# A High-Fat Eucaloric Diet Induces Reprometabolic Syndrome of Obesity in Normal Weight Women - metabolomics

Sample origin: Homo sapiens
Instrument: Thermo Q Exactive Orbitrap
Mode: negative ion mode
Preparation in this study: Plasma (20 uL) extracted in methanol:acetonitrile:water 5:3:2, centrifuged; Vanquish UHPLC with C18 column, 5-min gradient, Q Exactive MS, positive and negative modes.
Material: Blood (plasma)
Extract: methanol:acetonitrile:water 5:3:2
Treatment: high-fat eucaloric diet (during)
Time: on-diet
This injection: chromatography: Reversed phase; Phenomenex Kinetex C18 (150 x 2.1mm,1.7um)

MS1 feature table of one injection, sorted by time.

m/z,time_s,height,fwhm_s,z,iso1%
129.975,227,8.6e4,2,-,-
252.904,227,7.7e4,3,-,-
102.018,227,7.3e4,3,-,-
142.928,227,6.3e4,5,-,-
167.020,227,6.3e4,2,-,-
857.676,227,5.5e4,4,-,-
130.050,227,5.4e4,3,-,-
102.931,227,5.4e4,3,-,-
342.873,227,4.6e4,1,-,-
266.919,227,3.9e4,2,-,-
138.019,227,3.3e4,4,-,-
128.958,228,2.3e5,3,-,-
262.976,228,2.2e5,2,-,-
524.279,228,2.2e5,3,1,32
194.988,228,2.0e5,3,-,-
71.012,228,1.9e5,29,-,-
387.115,228,1.6e5,1,-,-
330.964,228,1.2e5,2,-,-
747.567,228,1.2e5,4,1,36
342.000,228,1.2e5,2,-,-
98.938,228,1.0e5,4,-,-
159.040,228,8.8e4,2,-,-
341.109,228,8.0e4,2,-,-
274.886,228,7.5e4,2,-,-
216.062,228,6.7e4,2,-,-
506.325,228,5.4e4,3,-,-
142.050,228,4.2e4,4,-,-
171.047,228,4.0e4,12,-,-
84.989,228,4.0e4,2,-,-
810.530,228,3.6e4,3,-,-
564.331,228,3.4e5,3,1,31
636.350,228,1.1e5,3,-,-
478.294,228,1.0e5,5,-,-
932.564,228,1.0e5,3,1,46
634.335,228,9.8e4,2,-,-
461.965,228,9.1e4,1,-,-
480.310,228,8.8e4,3,-,-
157.086,228,7.4e4,19,-,-
117.054,228,7.0e4,5,-,-
538.316,228,6.8e4,2,-,-
276.992,228,6.5e4,2,-,-
786.531,228,5.9e4,5,-,-
650.366,228,5.5e4,4,-,-
401.131,228,4.6e4,3,-,-
368.985,228,4.5e4,2,-,-
189.016,228,4.4e4,2,-,-
856.512,228,3.6e4,2,-,-
92.727,228,2.9e4,2,-,-
694.395,228,2.7e4,2,-,-
588.331,228,4.0e5,4,1,35
347.003,228,3.7e5,3,-,-
348.001,228,3.6e5,3,-,-
155.990,228,2.4e5,2,-,-
578.347,228,2.1e5,4,-,-
172.997,228,1.8e5,3,-,-
348.998,228,1.5e5,2,-,-
476.279,228,1.3e5,3,-,-
122.032,228,9.6e4,7,-,-
198.931,228,8.7e4,8,-,-
170.006,228,8.6e4,1,-,-
137.023,228,6.8e4,7,-,-
131.070,228,6.0e4,8,-,-
539.227,228,5.1e4,2,-,-
638.278,228,5.1e4,4,-,-
762.587,228,5.1e4,4,-,-
648.351,228,4.8e4,3,-,-
138.970,228,4.5e4,3,-,-
664.383,228,4.5e4,2,-,-
203.082,228,4.2e4,2,-,-
171.019,228,4.1e4,19,-,-
652.384,228,3.9e4,3,-,-
946.580,228,3.8e4,2,-,-
156.990,229,2.5e5,3,-,-
209.004,229,9.4e4,3,-,-
223.020,229,5.4e4,2,-,-
99.007,229,4.6e4,4,-,-
871.692,229,4.4e4,5,-,-
160.024,229,3.5e4,4,-,-
142.974,229,2.0e5,3,-,-
215.009,229,9.5e4,17,-,-
161.935,229,5.0e4,12,-,-
112.998,229,4.5e4,11,-,-
761.583,229,9.9e4,4,-,-
241.092,229,6.8e4,5,-,-
176.092,229,5.0e4,2,-,-
114.948,229,4.7e4,5,-,-
519.261,230,2.1e5,2,1,34
187.097,230,2.0e5,6,-,-
156.944,230,1.4e5,3,-,-
165.018,230,1.3e5,6,-,-
217.046,230,5.9e4,5,-,-
146.024,230,5.5e4,20,-,-
213.085,230,4.6e4,2,-,-
201.113,230,3.6e4,4,-,-
183.934,230,3.0e4,2,-,-
145.061,230,9.5e4,5,-,-
233.867,230,9.5e4,11,-,-
145.032,230,7.9e4,8,-,-
114.055,230,5.5e4,4,-,-
302.964,230,5.0e4,6,-,-
